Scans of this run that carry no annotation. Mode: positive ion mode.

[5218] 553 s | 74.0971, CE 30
m/z (Th)            relative abundance
56.0502             11
58.0659             213
59.0737             202
74.0971             999

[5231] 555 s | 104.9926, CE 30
m/z (Th)            relative abundance
58.0658             58
59.0692             84
60.0815             714
61.0849             999

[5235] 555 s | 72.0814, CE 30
m/z (Th)            relative abundance
53.0393             35
55.0550             999
56.0502             49
57.0581             301
72.0815             807

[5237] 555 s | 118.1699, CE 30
m/z (Th)            relative abundance
58.0659             688
59.0737             999

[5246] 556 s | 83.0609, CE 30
m/z (Th)            relative abundance
53.9699             8
56.0502             49
83.0610             999

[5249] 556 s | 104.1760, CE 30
m/z (Th)            relative abundance
58.0658             87
59.0737             34
60.0815             999

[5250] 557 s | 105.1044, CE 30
m/z (Th)            relative abundance
58.0658             65
59.0692             87
60.0815             727
61.0849             999

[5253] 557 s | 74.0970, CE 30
m/z (Th)            relative abundance
56.0502             17
57.0342             8
58.0659             241
59.0737             228
74.0972             999

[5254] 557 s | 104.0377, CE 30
m/z (Th)            relative abundance
58.0658             89
59.0737             30
60.0815             999

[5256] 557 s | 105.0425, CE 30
m/z (Th)            relative abundance
58.0658             66
59.0692             89
60.0815             710
61.0849             999

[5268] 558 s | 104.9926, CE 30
m/z (Th)            relative abundance
58.0658             66
59.0692             93
60.0815             698
61.0849             999

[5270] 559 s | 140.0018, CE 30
m/z (Th)            relative abundance
53.0005             32
74.0971             799
80.9953             34
81.0554             39
96.0789             999
98.9758             87
114.0892            107

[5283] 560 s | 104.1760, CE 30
m/z (Th)            relative abundance
58.0658             87
59.0737             36
60.0815             999

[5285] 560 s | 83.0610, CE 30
m/z (Th)            relative abundance
54.0345             9
54.0848             7
56.0502             56
83.0610             999

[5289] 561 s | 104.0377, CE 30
m/z (Th)            relative abundance
58.0658             84
59.0737             35
60.0815             999

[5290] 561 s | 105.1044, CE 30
m/z (Th)            relative abundance
58.0659             62
59.0692             76
60.0815             688
61.0849             999

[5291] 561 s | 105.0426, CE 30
m/z (Th)            relative abundance
58.0659             55
59.0692             90
60.0815             748
61.0786             126
61.0849             999
105.0397            43

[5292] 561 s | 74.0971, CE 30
m/z (Th)            relative abundance
56.0502             30
57.0342             14
58.0659             225
59.0737             217
74.0972             999

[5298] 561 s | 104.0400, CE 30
m/z (Th)            relative abundance
58.0658             97
60.0815             999

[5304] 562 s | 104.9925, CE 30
m/z (Th)            relative abundance
58.0658             68
59.0692             69
60.0815             754
61.0849             999

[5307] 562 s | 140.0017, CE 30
m/z (Th)            relative abundance
53.0005             42
74.0971             999
80.9953             51
81.0555             38
96.0789             824
98.9759             243
114.0892            157
116.9862            52

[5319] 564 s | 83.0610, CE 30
m/z (Th)            relative abundance
55.0550             11
56.0503             40
83.0610             999

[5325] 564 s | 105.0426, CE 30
m/z (Th)            relative abundance
58.0658             58
59.0692             78
60.0815             703
61.0849             999

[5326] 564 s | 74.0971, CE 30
m/z (Th)            relative abundance
56.0502             45
57.0342             19
58.0659             205
59.0737             198
74.0972             999

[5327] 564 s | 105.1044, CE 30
m/z (Th)            relative abundance
58.0658             66
59.0692             88
60.0815             674
61.0849             999

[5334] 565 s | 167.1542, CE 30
m/z (Th)            relative abundance
84.9957             12
103.0063            34
121.0167            77
126.0220            98
139.0272            22
144.0326            347
162.0430            58
167.1543            999

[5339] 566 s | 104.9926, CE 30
m/z (Th)            relative abundance
58.0658             62
59.0691             89
60.0815             679
61.0848             999

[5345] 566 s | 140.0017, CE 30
m/z (Th)            relative abundance
74.0971             999
96.0789             530
98.9758             312
114.0893            159
116.9862            45

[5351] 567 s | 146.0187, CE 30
m/z (Th)            relative abundance
50.1758             852
50.8661             806
54.3600             907
55.1833             914
63.3682             904
78.3301             894
79.6429             877
85.2890             972
87.0445             903
89.2467             999

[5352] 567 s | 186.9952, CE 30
m/z (Th)            relative abundance
104.9927            999
113.0001            73

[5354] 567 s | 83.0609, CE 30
m/z (Th)            relative abundance
55.0298             6
56.0502             57
83.0609             999

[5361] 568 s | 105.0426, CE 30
m/z (Th)            relative abundance
58.0659             61
59.0692             91
60.0815             757
61.0849             999

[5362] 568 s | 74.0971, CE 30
m/z (Th)            relative abundance
56.0502             53
57.0342             24
58.0659             171
59.0737             165
74.0971             999

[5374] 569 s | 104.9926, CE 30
m/z (Th)            relative abundance
58.0658             55
59.0692             94
60.0815             701
61.0848             999

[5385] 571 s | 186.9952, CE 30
m/z (Th)            relative abundance
104.9928            999

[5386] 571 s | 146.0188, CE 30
m/z (Th)            relative abundance
80.9061             999
87.9603             958
90.0170             937

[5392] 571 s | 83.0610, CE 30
m/z (Th)            relative abundance
56.0502             40
83.0610             999

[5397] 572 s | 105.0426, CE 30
m/z (Th)            relative abundance
58.0658             64
59.0692             88
60.0815             745
61.0849             999

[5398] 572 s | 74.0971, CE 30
m/z (Th)            relative abundance
56.0502             59
57.0342             25
58.0658             139
59.0737             137
74.0971             999

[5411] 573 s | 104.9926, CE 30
m/z (Th)            relative abundance
58.0658             42
59.0691             88
60.0815             735
61.0848             999

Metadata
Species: Mus musculus
MS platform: Thermo Q Exactive HF-X Orbitrap
Treatment: fed (control)
Material: Liver
Genotype: wild type
Extract: acetonitrile/methanol/water 4/4/2
Method: HILIC positive mode
Run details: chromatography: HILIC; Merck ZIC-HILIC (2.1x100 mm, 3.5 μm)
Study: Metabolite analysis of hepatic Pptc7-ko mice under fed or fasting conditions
